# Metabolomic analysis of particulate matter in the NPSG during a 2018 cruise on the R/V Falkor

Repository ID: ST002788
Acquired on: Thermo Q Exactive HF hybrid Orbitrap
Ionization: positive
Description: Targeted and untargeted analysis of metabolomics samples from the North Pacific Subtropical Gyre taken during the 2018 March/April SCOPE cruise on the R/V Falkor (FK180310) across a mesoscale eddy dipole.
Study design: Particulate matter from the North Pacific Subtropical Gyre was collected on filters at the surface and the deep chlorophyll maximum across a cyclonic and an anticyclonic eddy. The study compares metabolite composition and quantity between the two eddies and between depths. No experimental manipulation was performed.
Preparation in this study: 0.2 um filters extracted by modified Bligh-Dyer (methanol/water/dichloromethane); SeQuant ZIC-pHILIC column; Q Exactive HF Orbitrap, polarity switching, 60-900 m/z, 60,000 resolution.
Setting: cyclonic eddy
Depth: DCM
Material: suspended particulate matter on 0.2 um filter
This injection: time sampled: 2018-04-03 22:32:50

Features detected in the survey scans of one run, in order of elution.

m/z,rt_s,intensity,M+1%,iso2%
554.557,555,1.2e5,-,-
314.544,555,7.2e4,-,-
390.054,555,6.0e4,-,-
879.066,555,5.6e4,-,-
739.568,555,5.4e4,-,-
875.571,555,4.5e4,-,-
709.572,555,3.2e4,-,-
254.198,555,2.8e4,-,-
417.555,556,2.4e5,-,-
366.549,556,2.0e5,-,-
364.552,556,2.0e5,-,-
871.079,556,1.9e5,-,-
710.571,556,8.2e4,-,-
470.558,556,7.5e4,-,-
580.559,556,6.1e4,-,-
601.019,556,4.9e4,-,-
419.053,556,4.7e4,-,-
420.051,556,3.1e4,-,-
119.069,556,3.0e4,-,-
242.139,556,2.9e4,-,-
399.042,556,2.9e4,-,-
365.550,557,2.1e5,-,-
311.549,557,2.1e5,-,-
341.045,557,1.8e5,-,-
713.567,557,1.8e5,-,-
553.558,557,1.5e5,-,-
397.045,557,1.5e5,-,-
421.549,557,1.3e5,-,-
525.559,557,7.1e4,-,-
555.556,557,6.9e4,-,-
474.553,557,6.6e4,-,-
819.073,557,6.5e4,-,-
666.055,557,6.3e4,-,-
872.575,557,5.8e4,-,-
869.081,557,5.7e4,-,-
309.552,557,5.4e4,-,-
368.546,557,5.3e4,-,-
524.560,557,5.3e4,-,-
601.070,557,4.9e4,-,-
90.061,557,3.8e4,-,-
